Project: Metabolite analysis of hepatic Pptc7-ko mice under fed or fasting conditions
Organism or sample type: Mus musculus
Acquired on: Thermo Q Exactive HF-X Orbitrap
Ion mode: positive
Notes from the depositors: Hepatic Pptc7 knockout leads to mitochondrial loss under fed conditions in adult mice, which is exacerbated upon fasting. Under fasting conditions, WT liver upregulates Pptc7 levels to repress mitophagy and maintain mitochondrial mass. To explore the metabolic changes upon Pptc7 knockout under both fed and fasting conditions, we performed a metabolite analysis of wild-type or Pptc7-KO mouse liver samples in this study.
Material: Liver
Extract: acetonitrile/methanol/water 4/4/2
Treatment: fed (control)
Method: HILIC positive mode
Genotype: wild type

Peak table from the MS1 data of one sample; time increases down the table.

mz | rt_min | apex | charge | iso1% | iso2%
773.0770 | 10.14 | 2.5e6 | 1 | 22 | 35
127.0190 | 10.14 | 1.9e6 | - | - | -
518.0924 | 10.14 | 1.4e6 | - | - | -
378.0464 | 10.14 | 8.2e5 | - | - | -
768.1209 | 10.14 | 3.1e5 | - | - | -
332.1449 | 10.14 | 2.9e5 | - | - | -
204.2788 | 10.14 | 2.7e5 | - | - | -
204.0703 | 10.15 | 6.6e5 | - | - | -
204.3165 | 10.15 | 6.3e5 | - | - | -
407.2388 | 10.15 | 4.3e5 | - | - | -
191.1024 | 10.15 | 3.4e5 | - | - | -
539.0221 | 10.15 | 3.2e5 | - | - | -
144.1019 | 10.16 | 1.6e6 | - | - | -
663.1188 | 10.16 | 1.4e6 | - | - | -
788.1329 | 10.16 | 8.2e5 | - | - | -
538.1035 | 10.16 | 7.4e5 | - | - | -
275.0693 | 10.16 | 6.2e5 | - | - | -
310.1133 | 10.16 | 3.4e5 | - | - | -
145.0495 | 10.17 | 2.1e6 | - | - | -
100.1121 | 10.17 | 3.2e5 | - | - | -
226.1050 | 10.18 | 2.7e6 | - | - | -
413.0894 | 10.18 | 1.8e6 | - | - | -
252.0538 | 10.18 | 7.8e5 | - | - | -
388.0572 | 10.18 | 7.5e5 | - | - | -
560.0861 | 10.18 | 7.2e5 | - | - | -
126.0551 | 10.18 | 7.1e5 | - | - | -
266.0551 | 10.18 | 5.9e5 | - | - | -
825.1708 | 10.18 | 5.0e5 | - | - | -
685.1012 | 10.18 | 3.8e5 | - | - | -
146.0924 | 10.18 | 2.7e5 | - | - | -
204.8384 | 10.19 | 1.3e6 | - | - | -
203.4106 | 10.19 | 1.3e6 | - | - | -
596.0770 | 10.19 | 1.0e6 | - | - | -
86.0970 | 10.19 | 8.2e5 | - | - | -
282.1001 | 10.19 | 7.2e5 | - | - | -
295.1289 | 10.19 | 5.5e5 | - | - | -
202.6438 | 10.19 | 3.7e5 | - | - | -
496.3398 | 10.19 | 2.4e5 | - | - | -
168.0325 | 10.20 | 2.2e6 | - | - | -
105.0427 | 10.20 | 6.5e5 | - | - | -
182.0317 | 10.20 | 3.3e5 | - | - | -
380.1661 | 10.20 | 2.5e5 | - | - | -
344.2065 | 10.21 | 2.5e6 | 1 | 18 | -
212.0948 | 10.21 | 2.5e6 | 1 | 8 | -
161.0920 | 10.21 | 1.9e6 | - | - | -
148.0968 | 10.21 | 1.9e6 | - | - | -
367.1497 | 10.21 | 1.2e6 | - | - | -
780.5511 | 10.21 | 1.1e6 | - | - | -
861.1615 | 10.21 | 8.5e5 | 1 | 24 | -
366.1328 | 10.21 | 7.2e5 | - | - | -
117.0661 | 10.21 | 5.9e5 | - | - | -
804.5504 | 10.21 | 5.6e5 | - | - | -
829.5540 | 10.21 | 3.5e5 | - | - | -
783.5715 | 10.21 | 3.2e5 | 1 | 75 | -
117.0742 | 10.21 | 2.9e5 | - | - | -
346.2223 | 10.22 | 2.9e6 | 1 | 17 | -
188.1029 | 10.22 | 1.5e6 | - | - | -
102.0917 | 10.22 | 1.2e6 | - | - | -
596.2168 | 10.22 | 1.1e6 | 1 | 23 | -
146.0812 | 10.22 | 8.5e5 | - | - | -
597.1242 | 10.22 | 6.7e5 | - | - | -
144.0655 | 10.22 | 6.4e5 | - | - | -
160.1081 | 10.22 | 5.5e5 | - | - | -
247.0933 | 10.22 | 5.4e5 | - | - | -
164.0918 | 10.22 | 5.0e5 | - | - | -
332.0383 | 10.22 | 5.0e5 | - | - | -
378.1327 | 10.22 | 3.9e5 | - | - | -
547.1814 | 10.22 | 3.8e5 | - | - | -
174.0872 | 10.22 | 3.5e5 | - | - | -
326.0307 | 10.22 | 3.4e5 | - | - | -
217.1546 | 10.22 | 2.7e5 | - | - | -
289.1756 | 10.22 | 2.6e5 | - | - | -
157.0608 | 10.23 | 2.7e6 | 1 | 6 | -
102.0554 | 10.23 | 1.6e6 | - | - | -
127.0504 | 10.23 | 1.6e6 | - | - | -
124.0871 | 10.23 | 8.2e5 | - | - | -
176.1282 | 10.23 | 2.9e5 | - | - | -
167.0737 | 10.23 | 2.7e5 | - | - | -
247.1398 | 10.23 | 2.6e5 | - | - | -
173.0920 | 10.23 | 2.5e5 | - | - | -
297.1056 | 10.23 | 2.4e5 | - | - | -
337.1075 | 10.23 | 2.3e5 | - | - | -
134.1176 | 10.24 | 1.8e6 | - | - | -
922.2215 | 10.24 | 5.3e5 | 1 | 35 | -
130.1592 | 10.24 | 4.4e5 | - | - | -
72.0815 | 10.24 | 3.6e5 | - | - | -
69.0454 | 10.24 | 3.0e5 | - | - | -
74.0971 | 10.25 | 1.2e6 | - | - | -
542.0684 | 10.25 | 6.0e5 | - | - | -
140.0019 | 10.25 | 5.8e5 | - | - | -
146.0189 | 10.25 | 4.5e5 | - | - | -
222.0047 | 10.25 | 4.5e5 | - | - | -
146.9803 | 10.25 | 3.6e5 | - | - | -
144.9822 | 10.27 | 7.7e5 | - | - | -
222.0549 | 10.27 | 7.5e5 | - | - | -
852.1799 | 10.27 | 5.0e5 | 1 | 22 | -
302.3053 | 10.27 | 2.3e5 | - | - | -
196.0969 | 10.28 | 1.9e6 | 1 | 11 | -
104.9927 | 10.28 | 1.2e6 | - | - | -
126.1027 | 10.28 | 7.4e5 | - | - | -
828.5510 | 10.29 | 6.5e5 | - | - | -
111.0557 | 10.29 | 3.5e5 | - | - | -
157.1699 | 10.29 | 3.1e5 | - | - | -
120.0810 | 10.29 | 2.8e5 | - | - | -
86.0606 | 10.30 | 1.7e6 | - | - | -
147.0764 | 10.30 | 7.2e5 | - | - | -
114.0553 | 10.30 | 3.2e5 | - | - | -
178.1074 | 10.30 | 2.8e5 | - | - | -
114.0917 | 10.30 | 2.6e5 | - | - | -
203.1391 | 10.30 | 2.4e5 | - | - | -
100.0874 | 10.31 | 9.8e5 | - | - | -
245.1496 | 10.31 | 9.6e5 | 1 | 11 | 7
114.0665 | 10.31 | 9.5e5 | - | - | -
101.0714 | 10.31 | 5.5e5 | - | - | -
316.2119 | 10.31 | 4.7e5 | 1 | 18 | -
211.0125 | 10.31 | 4.4e5 | - | - | -
792.5325 | 10.31 | 3.2e5 | 1 | 46 | -
97.0765 | 10.31 | 2.5e5 | - | - | -
708.5116 | 10.31 | 2.4e5 | 1 | 58 | -
311.1213 | 10.31 | 2.3e5 | - | - | -
88.0763 | 10.32 | 2.5e6 | 1 | 5 | -
688.1143 | 10.32 | 1.7e6 | 1 | 28 | 5
247.1289 | 10.32 | 1.6e6 | - | - | -
197.0897 | 10.32 | 9.5e5 | 1 | 7 | -
378.1506 | 10.32 | 9.2e5 | 1 | 14 | -
400.1326 | 10.32 | 8.9e5 | 1 | 12 | -
70.0658 | 10.32 | 8.9e5 | - | - | -
230.2478 | 10.32 | 4.8e5 | - | - | -
267.0975 | 10.32 | 3.7e5 | - | - | -
185.9599 | 10.32 | 3.5e5 | - | - | -
138.0550 | 10.32 | 3.1e5 | - | - | -
710.0961 | 10.32 | 3.1e5 | - | - | -
156.0421 | 10.32 | 2.7e5 | - | - | -
382.1708 | 10.32 | 2.5e5 | - | - | -
74.0607 | 10.33 | 2.6e6 | 1 | 4 | -
161.0921 | 10.33 | 6.8e5 | - | - | -
664.1163 | 10.33 | 6.7e5 | 1 | 25 | -
141.0658 | 10.33 | 3.1e5 | - | - | -
125.0712 | 10.33 | 2.5e5 | - | - | -
359.2035 | 10.34 | 6.0e5 | - | - | -
119.0899 | 10.34 | 4.7e5 | - | - | -
84.0450 | 10.34 | 3.0e5 | - | - | -
164.0918 | 10.34 | 2.4e5 | - | - | -
164.0294 | 10.34 | 2.3e5 | - | - | -
246.1448 | 10.35 | 6.1e5 | 1 | 12 | -
371.1131 | 10.35 | 4.4e5 | - | - | -
257.1243 | 10.36 | 1.1e6 | 1 | 11 | -
838.1645 | 10.36 | 6.9e5 | 1 | 34 | -
245.0743 | 10.36 | 3.9e5 | - | - | -
663.4537 | 10.37 | 2.6e6 | - | - | -
123.0555 | 10.37 | 1.9e6 | 1 | 7 | -
255.0975 | 10.37 | 1.6e6 | 1 | 14 | -
721.5069 | 10.37 | 1.5e6 | 1 | 48 | -
234.0771 | 10.37 | 4.8e5 | - | - | -
288.2532 | 10.37 | 4.8e5 | 1 | 17 | -
685.4356 | 10.37 | 4.6e5 | 1 | 44 | -
215.0696 | 10.37 | 4.0e5 | - | - | -
766.5169 | 10.37 | 3.8e5 | 1 | 62 | 27
504.2593 | 10.37 | 2.9e5 | - | - | -
268.1267 | 10.37 | 2.4e5 | - | - | -
168.0323 | 10.37 | 2.4e5 | - | - | -
505.1666 | 10.37 | 2.4e5 | - | - | -
169.9858 | 10.38 | 1.7e6 | - | - | -
120.0478 | 10.38 | 6.5e5 | - | - | -
185.9598 | 10.38 | 4.2e5 | - | - | -
752.5013 | 10.39 | 2.0e6 | 1 | 46 | 13
170.0923 | 10.39 | 6.5e5 | - | - | -
312.1051 | 10.39 | 5.6e5 | - | - | -
377.1223 | 10.39 | 5.4e5 | - | - | -
365.1053 | 10.39 | 4.5e5 | - | - | -
189.1234 | 10.39 | 2.7e5 | - | - | -
138.0581 | 10.40 | 2.5e6 | 1 | 3 | -
276.1263 | 10.40 | 2.3e6 | 1 | 11 | -
367.1434 | 10.40 | 2.1e6 | 1 | 16 | 5
134.0188 | 10.40 | 1.0e6 | - | - | -
246.0793 | 10.40 | 4.7e5 | - | - | -
342.1910 | 10.40 | 4.5e5 | 1 | 18 | -
332.0385 | 10.40 | 4.5e5 | - | - | -
288.2029 | 10.40 | 2.9e5 | - | - | -
272.1128 | 10.40 | 2.5e5 | - | - | -
217.1182 | 10.41 | 5.3e5 | - | - | -
362.1376 | 10.41 | 3.0e5 | - | - | -
194.1176 | 10.42 | 3.2e6 | 1 | 11 | -
88.0763 | 10.42 | 1.4e6 | - | - | -
473.2647 | 10.42 | 6.2e5 | 1 | 29 | -
348.0704 | 10.42 | 3.6e5 | - | - | -
346.1828 | 10.42 | 3.4e5 | 2 | 33 | -
310.0565 | 10.43 | 2.4e6 | 1 | 10 | 5
132.4494 | 10.43 | 9.3e5 | - | - | -
131.7061 | 10.43 | 8.9e5 | - | - | -
131.9806 | 10.43 | 4.6e5 | - | - | -
575.1419 | 10.43 | 4.6e5 | - | - | -
132.0493 | 10.43 | 4.4e5 | - | - | -
597.1234 | 10.43 | 3.2e5 | - | - | -
322.1066 | 10.45 | 2.6e6 | 1 | 11 | 4
326.1081 | 10.45 | 1.7e6 | 1 | 18 | -
148.0791 | 10.45 | 1.5e6 | - | - | -
74.0971 | 10.45 | 9.8e5 | - | - | -
308.0982 | 10.45 | 7.2e5 | 1 | 15 | -
348.0898 | 10.45 | 6.2e5 | - | - | -
